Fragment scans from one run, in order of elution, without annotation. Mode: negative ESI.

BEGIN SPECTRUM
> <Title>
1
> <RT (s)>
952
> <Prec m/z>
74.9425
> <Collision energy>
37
m/z|intensidad
72.9933|999
73.0685|80
END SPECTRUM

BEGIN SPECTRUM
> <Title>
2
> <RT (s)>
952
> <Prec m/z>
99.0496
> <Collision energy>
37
m/z|intensidad
82.9545|999
END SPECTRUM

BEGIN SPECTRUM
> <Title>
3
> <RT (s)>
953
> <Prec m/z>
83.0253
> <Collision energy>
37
m/z|intensidad
83.0254|999
53.9160|64
77.4918|56
74.8541|55
END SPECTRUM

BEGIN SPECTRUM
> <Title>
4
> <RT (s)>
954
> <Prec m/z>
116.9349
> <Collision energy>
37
m/z|intensidad
116.9349|999
73.0296|285
60.9475|53
103.1301|53
65.0985|50
END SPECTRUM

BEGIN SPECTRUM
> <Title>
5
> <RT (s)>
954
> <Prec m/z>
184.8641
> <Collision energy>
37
m/z|intensidad
126.9055|999
184.8642|416
165.1620|28
86.6975|28
143.5263|26
END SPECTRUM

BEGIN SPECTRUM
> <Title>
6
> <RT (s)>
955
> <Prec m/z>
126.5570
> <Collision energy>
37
m/z|intensidad
126.9054|999
127.0516|5
END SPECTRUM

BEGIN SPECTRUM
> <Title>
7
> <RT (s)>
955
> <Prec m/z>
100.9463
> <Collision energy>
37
m/z|intensidad
100.9463|999
84.9514|41
END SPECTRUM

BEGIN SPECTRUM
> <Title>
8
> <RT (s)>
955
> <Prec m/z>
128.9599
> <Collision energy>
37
m/z|intensidad
72.9526|999
73.3522|783
77.8181|774
110.9465|697
75.4670|677
71.2671|642
END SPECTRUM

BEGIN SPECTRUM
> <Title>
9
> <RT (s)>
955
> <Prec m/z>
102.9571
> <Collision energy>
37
m/z|intensidad
59.0139|999
81.0347|37
END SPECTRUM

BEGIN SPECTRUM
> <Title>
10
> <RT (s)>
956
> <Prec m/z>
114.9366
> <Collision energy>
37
m/z|intensidad
114.9367|999
71.2773|102
71.2734|47
68.7609|24
106.2559|23
END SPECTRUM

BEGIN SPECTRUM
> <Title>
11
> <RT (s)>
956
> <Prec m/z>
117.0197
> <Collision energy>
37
m/z|intensidad
73.0297|999
117.0211|218
END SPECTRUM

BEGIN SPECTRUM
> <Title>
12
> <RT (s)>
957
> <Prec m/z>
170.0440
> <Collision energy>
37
m/z|intensidad
102.0563|999
72.6033|54
155.1368|48
57.1889|45
152.5335|43
88.7409|41
78.7153|40
END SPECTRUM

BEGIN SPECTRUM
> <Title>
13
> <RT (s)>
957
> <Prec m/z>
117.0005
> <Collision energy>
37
m/z|intensidad
73.0297|999
53.0726|117
END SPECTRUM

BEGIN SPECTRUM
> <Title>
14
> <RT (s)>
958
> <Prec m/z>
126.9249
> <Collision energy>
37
m/z|intensidad
126.9054|999
127.0518|9
END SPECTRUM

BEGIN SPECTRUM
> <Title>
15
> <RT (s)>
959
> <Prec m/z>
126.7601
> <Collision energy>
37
m/z|intensidad
126.9054|999
127.0519|6
END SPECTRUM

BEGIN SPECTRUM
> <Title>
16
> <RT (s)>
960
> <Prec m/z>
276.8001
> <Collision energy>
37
m/z|intensidad
126.9053|999
276.8002|792
END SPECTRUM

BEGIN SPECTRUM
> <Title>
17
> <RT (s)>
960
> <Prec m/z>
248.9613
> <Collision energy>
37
m/z|intensidad
98.9494|999
126.9053|104
112.9859|92
END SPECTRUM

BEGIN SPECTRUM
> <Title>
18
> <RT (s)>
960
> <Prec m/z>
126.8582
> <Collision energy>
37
m/z|intensidad
126.9053|999
127.0494|5
END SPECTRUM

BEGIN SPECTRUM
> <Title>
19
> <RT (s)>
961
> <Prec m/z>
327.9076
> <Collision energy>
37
m/z|intensidad
126.9054|999
72.8264|11
END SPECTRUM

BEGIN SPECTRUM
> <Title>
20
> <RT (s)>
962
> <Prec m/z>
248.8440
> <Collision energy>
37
m/z|intensidad
98.9494|999
248.8441|190
126.9055|99
112.9861|77
END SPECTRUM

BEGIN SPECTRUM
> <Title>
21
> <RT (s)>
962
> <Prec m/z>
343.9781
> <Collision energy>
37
m/z|intensidad
98.9495|999
71.3713|366
97.3832|111
101.4551|79
260.6279|77
173.9297|73
55.9966|67
55.1482|65
END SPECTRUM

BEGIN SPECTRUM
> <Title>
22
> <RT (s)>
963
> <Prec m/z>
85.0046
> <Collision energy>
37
m/z|intensidad
70.2182|999
85.0044|976
END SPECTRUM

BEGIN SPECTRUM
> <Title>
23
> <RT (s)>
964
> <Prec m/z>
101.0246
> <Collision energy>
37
m/z|intensidad
84.9514|999
END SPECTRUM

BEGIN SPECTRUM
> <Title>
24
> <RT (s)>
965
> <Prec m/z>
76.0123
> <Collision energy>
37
m/z|intensidad
76.0122|999
71.5520|572
56.6012|122
69.7215|114
53.6565|104
END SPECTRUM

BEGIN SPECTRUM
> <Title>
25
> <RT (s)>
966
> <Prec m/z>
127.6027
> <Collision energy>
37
m/z|intensidad
72.4133|999
121.5371|431
88.7124|394
84.6236|393
75.8868|384
57.2275|375
END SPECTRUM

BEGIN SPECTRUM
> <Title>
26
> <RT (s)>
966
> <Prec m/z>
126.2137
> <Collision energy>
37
m/z|intensidad
126.2176|999
85.8560|553
74.7106|471
90.3636|460
82.8154|420
58.5546|413
END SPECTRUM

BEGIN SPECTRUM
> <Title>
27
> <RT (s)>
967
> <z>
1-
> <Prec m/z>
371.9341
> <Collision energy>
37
m/z|intensidad
126.9053|999
END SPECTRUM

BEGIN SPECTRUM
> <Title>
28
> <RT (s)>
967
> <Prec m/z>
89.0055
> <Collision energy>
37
m/z|intensidad
79.0746|999
52.1876|939
54.4629|846
END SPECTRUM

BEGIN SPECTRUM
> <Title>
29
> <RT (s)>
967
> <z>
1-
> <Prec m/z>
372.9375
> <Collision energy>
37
m/z|intensidad
126.9054|999
72.1155|33
92.3080|20
86.9124|19
55.3012|19
89.6285|17
172.4076|17
END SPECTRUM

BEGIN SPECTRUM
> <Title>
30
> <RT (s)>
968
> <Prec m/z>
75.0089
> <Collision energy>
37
m/z|intensidad
75.0090|999
72.9934|72
END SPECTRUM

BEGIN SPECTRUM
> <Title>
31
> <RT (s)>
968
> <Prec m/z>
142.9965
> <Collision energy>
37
m/z|intensidad
75.0090|999
72.0209|120
72.0175|80
121.9885|66
END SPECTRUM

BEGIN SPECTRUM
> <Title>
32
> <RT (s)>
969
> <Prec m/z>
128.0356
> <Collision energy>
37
m/z|intensidad
128.0357|999
51.7950|164
64.0801|161
57.3314|145
52.7677|143
50.3930|142
55.0238|134
82.8090|131
END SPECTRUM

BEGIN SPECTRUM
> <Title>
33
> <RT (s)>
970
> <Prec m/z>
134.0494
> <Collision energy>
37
m/z|intensidad
134.0476|999
107.0368|230
86.0204|50
95.9070|49
114.0213|49
END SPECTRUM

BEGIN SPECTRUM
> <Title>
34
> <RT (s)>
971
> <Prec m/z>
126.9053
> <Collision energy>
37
m/z|intensidad
126.9055|999
END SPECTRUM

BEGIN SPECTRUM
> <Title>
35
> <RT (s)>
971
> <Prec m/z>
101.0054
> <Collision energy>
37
m/z|intensidad
84.9514|999
101.0056|172
END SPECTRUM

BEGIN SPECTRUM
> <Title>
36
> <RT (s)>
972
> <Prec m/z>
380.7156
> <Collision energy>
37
m/z|intensidad
126.9055|999
380.7157|119
END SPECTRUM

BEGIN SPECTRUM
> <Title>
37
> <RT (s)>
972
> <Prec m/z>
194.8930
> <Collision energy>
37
m/z|intensidad
126.9053|999
194.8930|34
END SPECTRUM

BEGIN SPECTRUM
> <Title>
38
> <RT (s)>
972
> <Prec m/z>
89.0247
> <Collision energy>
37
m/z|intensidad
89.0247|999
75.2084|500
END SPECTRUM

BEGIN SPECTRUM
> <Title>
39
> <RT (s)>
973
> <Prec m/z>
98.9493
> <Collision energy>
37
m/z|intensidad
98.9493|999
82.9544|47
END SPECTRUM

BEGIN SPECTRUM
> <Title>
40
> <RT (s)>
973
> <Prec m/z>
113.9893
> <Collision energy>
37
m/z|intensidad
72.3303|999
72.3269|995
97.3838|895
69.8558|845
54.0044|837
50.8777|823
75.1468|788
88.8751|784
56.4054|775
100.2133|764
85.6931|755
END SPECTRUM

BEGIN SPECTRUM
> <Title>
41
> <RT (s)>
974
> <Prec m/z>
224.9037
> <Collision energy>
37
m/z|intensidad
126.9054|999
71.5099|38
71.5136|25
97.3888|16
100.9463|14
136.6656|14
224.9024|12
124.4853|12
75.2597|12
57.7484|12
50.8549|12
50.7314|12
67.2969|12
60.4895|10
END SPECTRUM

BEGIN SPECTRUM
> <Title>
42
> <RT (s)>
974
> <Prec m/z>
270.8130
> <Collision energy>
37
m/z|intensidad
126.9055|999
270.8130|29
119.5977|13
148.3801|13
148.7714|12
61.6465|12
121.3238|12
172.8222|12
61.6614|11
END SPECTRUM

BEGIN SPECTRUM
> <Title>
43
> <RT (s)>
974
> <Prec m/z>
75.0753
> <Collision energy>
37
m/z|intensidad
72.9934|999
75.0746|166
END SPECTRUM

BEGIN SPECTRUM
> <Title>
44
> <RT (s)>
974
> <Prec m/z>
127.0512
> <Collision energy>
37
m/z|intensidad
126.9054|999
127.0493|7
END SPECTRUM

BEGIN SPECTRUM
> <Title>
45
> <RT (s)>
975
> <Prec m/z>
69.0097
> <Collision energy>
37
m/z|intensidad
69.0097|999
62.2413|926
60.4528|835
END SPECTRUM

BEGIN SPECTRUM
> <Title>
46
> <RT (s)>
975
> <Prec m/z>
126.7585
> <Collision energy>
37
m/z|intensidad
126.9054|999
127.0543|5
END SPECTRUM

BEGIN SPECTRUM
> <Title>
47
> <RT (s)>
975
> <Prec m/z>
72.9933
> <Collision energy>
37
m/z|intensidad
72.9935|999
72.6209|449
71.6173|360
72.6250|357
END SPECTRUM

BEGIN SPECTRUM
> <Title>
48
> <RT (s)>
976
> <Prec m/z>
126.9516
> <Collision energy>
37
m/z|intensidad
126.9054|999
END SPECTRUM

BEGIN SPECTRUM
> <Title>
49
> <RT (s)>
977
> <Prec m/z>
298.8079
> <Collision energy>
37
m/z|intensidad
126.9055|999
221.2378|524
90.0857|518
186.0117|480
END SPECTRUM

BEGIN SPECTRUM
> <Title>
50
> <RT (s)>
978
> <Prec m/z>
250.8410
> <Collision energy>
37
m/z|intensidad
100.9464|999
250.8411|159
126.9056|101
78.9835|12
END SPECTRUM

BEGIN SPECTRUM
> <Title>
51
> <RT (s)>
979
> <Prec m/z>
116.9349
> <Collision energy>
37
m/z|intensidad
116.9350|999
73.0296|254
111.0130|57
END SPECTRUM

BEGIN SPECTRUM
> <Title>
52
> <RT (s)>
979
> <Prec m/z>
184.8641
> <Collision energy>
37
m/z|intensidad
126.9054|999
184.8645|484
71.2321|76
71.2283|71
97.3840|39
102.7537|30
END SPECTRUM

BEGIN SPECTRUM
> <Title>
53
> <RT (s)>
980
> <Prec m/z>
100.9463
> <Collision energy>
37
m/z|intensidad
100.9465|999
84.9515|39
END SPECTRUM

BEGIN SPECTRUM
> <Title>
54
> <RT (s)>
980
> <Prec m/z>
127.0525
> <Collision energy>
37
m/z|intensidad
126.9054|999
127.0491|5
END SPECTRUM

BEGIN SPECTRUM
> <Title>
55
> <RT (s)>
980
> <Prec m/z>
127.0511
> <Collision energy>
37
m/z|intensidad
126.9053|999
127.0495|8
END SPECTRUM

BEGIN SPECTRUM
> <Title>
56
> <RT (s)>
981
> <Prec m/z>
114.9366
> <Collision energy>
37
m/z|intensidad
114.9366|999
72.4055|42
97.3876|23
60.5251|21
65.8872|21
75.1690|21
END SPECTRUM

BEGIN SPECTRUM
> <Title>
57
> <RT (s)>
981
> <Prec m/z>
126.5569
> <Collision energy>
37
m/z|intensidad
126.9054|999
127.0502|6
END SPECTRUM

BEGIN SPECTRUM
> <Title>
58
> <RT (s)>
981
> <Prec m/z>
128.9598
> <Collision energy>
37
m/z|intensidad
54.5456|999
104.8245|987
91.9727|936
120.2505|886
65.5371|867
54.3248|852
END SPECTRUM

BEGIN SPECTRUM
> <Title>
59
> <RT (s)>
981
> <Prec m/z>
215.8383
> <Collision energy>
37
m/z|intensidad
215.8385|999
126.9056|450
120.9566|14
70.9347|13
END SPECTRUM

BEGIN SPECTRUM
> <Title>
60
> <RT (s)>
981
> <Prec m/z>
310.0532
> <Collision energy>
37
m/z|intensidad
126.9055|999
174.0781|763
102.0563|727
170.0441|690
89.9643|140
66.0376|135
END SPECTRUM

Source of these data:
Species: Mus musculus
Instrument: Thermo Q Exactive Plus Orbitrap
Material: primary hepatocytes
Treatment: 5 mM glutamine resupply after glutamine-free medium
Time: 60 min after glutamine
Genotype: wild type
Sample: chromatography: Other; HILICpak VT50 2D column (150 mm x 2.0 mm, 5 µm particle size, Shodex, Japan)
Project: GLS2KO vs WT mouse hepatocytes
